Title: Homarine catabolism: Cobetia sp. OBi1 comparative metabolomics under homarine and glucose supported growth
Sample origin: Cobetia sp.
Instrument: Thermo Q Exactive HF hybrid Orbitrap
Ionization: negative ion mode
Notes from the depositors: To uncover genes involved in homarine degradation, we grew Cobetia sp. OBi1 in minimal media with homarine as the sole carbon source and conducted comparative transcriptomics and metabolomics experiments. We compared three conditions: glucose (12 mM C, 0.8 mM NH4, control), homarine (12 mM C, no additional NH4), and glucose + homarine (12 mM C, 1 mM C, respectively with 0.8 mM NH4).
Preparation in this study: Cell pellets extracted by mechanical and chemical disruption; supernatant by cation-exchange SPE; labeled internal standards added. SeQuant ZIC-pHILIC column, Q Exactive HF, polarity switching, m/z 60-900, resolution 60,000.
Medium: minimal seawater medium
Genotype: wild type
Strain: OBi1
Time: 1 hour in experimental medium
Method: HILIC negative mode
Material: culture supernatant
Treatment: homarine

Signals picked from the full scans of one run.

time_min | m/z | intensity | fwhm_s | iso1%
12.64 | 165.019 | 1.5e6 | 11 | 10
12.64 | 121.029 | 4.2e5 | 12 | -
12.70 | 107.035 | 1.2e6 | 5 | -
12.70 | 80.964 | 1.1e6 | 92 | -
12.70 | 132.056 | 7.3e5 | 5 | -
12.70 | 145.051 | 4.3e5 | 5 | -
12.70 | 210.059 | 3.8e5 | 15 | -
12.71 | 133.013 | 4.1e5 | 12 | -
12.79 | 76.969 | 8.3e5 | 7 | -
12.84 | 107.035 | 1.2e6 | 4 | -
12.84 | 132.056 | 7.2e5 | 6 | -
12.84 | 91.029 | 5.1e5 | 16 | -
12.84 | 145.051 | 4.9e5 | 4 | -
12.88 | 61.987 | 5.8e6 | 19 | -
12.92 | 200.986 | 4.8e5 | 11 | -
12.96 | 76.969 | 8.1e5 | 8 | -
13.04 | 65.013 | 4.0e5 | 4 | -
13.09 | 61.987 | 5.4e6 | 21 | -
13.10 | 90.970 | 7.5e5 | 152 | -
13.23 | 74.993 | 9.6e5 | 172 | -
13.34 | 132.056 | 6.6e5 | 22 | -
13.35 | 374.952 | 5.0e5 | 13 | 18
13.35 | 171.983 | 4.2e5 | 12 | -
13.35 | 424.963 | 3.8e5 | 11 | -
13.35 | 100.490 | 3.7e5 | 5 | -
13.37 | 200.986 | 2.8e7 | 12 | 8
13.37 | 155.988 | 1.8e6 | 11 | 8
13.39 | 99.988 | 5.1e6 | 12 | 2
13.40 | 61.996 | 7.8e5 | 84 | -
13.49 | 90.970 | 7.2e5 | 19 | -
13.60 | 107.035 | 9.9e5 | 5 | -
13.60 | 132.056 | 5.9e5 | 5 | -
13.60 | 145.051 | 4.2e5 | 4 | -
13.67 | 61.987 | 4.8e6 | 8 | -
13.74 | 80.964 | 1.0e6 | 7 | -
13.77 | 214.081 | 5.7e5 | 10 | 13
13.81 | 216.981 | 3.7e5 | 14 | -
13.84 | 61.996 | 8.0e5 | 31 | -
13.87 | 61.987 | 5.6e6 | 15 | -
13.90 | 132.056 | 6.6e5 | 9 | -
13.93 | 88.987 | 8.9e5 | 13 | -
13.94 | 107.035 | 1.7e6 | 8 | -
13.94 | 83.024 | 1.1e6 | 6 | -
13.94 | 145.051 | 7.5e5 | 5 | -
13.94 | 91.029 | 6.4e5 | 8 | -
13.94 | 65.013 | 5.3e5 | 4 | -
13.94 | 68.013 | 4.7e5 | 4 | -
13.94 | 92.024 | 4.5e5 | 5 | -
13.94 | 136.051 | 4.0e5 | 8 | -
13.94 | 131.035 | 3.9e5 | 10 | -
13.96 | 138.970 | 1.8e6 | 12 | -
13.96 | 230.997 | 1.5e6 | 12 | 10
13.98 | 114.994 | 8.4e5 | 11 | -
14.01 | 61.987 | 5.7e6 | 6 | -
14.01 | 184.991 | 7.1e5 | 14 | 13
14.05 | 61.987 | 6.0e6 | 14 | -
14.05 | 80.964 | 1.2e6 | 23 | -
14.10 | 96.959 | 3.6e7 | 11 | -
14.10 | 194.927 | 3.7e6 | 7 | -
14.10 | 216.909 | 5.0e5 | 14 | -
14.10 | 118.941 | 4.8e5 | 19 | -
14.10 | 136.939 | 4.8e5 | 21 | -
14.12 | 214.082 | 5.3e5 | 9 | -
14.12 | 145.051 | 4.6e5 | 10 | -
14.12 | 174.937 | 3.8e5 | 7 | -
14.13 | 98.955 | 1.7e6 | 12 | -
14.16 | 116.928 | 5.7e5 | 43 | -
14.18 | 194.906 | 4.7e5 | 29 | -
14.19 | 107.035 | 1.0e6 | 8 | -
14.19 | 132.056 | 5.8e5 | 14 | -
14.19 | 131.035 | 3.7e5 | 4 | -
14.27 | 172.957 | 4.0e5 | 39 | -
14.35 | 90.970 | 7.9e5 | 24 | -
14.41 | 61.987 | 5.0e6 | 13 | -
14.43 | 61.996 | 6.4e5 | 5 | -
14.50 | 74.993 | 1.1e6 | 21 | -
14.80 | 74.993 | 1.1e6 | 20 | -
14.83 | 61.987 | 9.3e6 | 35 | -
14.83 | 107.035 | 1.3e6 | 15 | -
14.83 | 132.056 | 8.0e5 | 15 | -
14.83 | 145.051 | 5.8e5 | 14 | -
14.83 | 131.036 | 5.0e5 | 5 | -
14.83 | 148.051 | 3.9e5 | 7 | -
14.93 | 65.013 | 4.7e5 | 5 | -
15.00 | 90.970 | 8.6e5 | 53 | -
15.00 | 61.996 | 6.4e5 | 7 | -
15.02 | 214.081 | 4.0e5 | 8 | -
15.14 | 61.987 | 3.9e6 | 5 | -
15.19 | 61.987 | 4.0e6 | 9 | -
15.41 | 61.996 | 6.8e5 | 8 | -
15.42 | 61.987 | 3.5e6 | 7 | -
15.45 | 74.993 | 1.2e6 | 42 | -
15.47 | 90.970 | 9.2e5 | 13 | -
15.59 | 96.959 | 5.4e5 | 93 | -
15.63 | 61.987 | 9.6e6 | 6 | -
15.70 | 90.970 | 8.9e5 | 17 | -
15.75 | 107.035 | 1.1e6 | 4 | -
15.80 | 74.993 | 1.1e6 | 17 | -
15.80 | 116.928 | 7.4e5 | 51 | -
15.83 | 65.013 | 4.1e5 | 4 | -
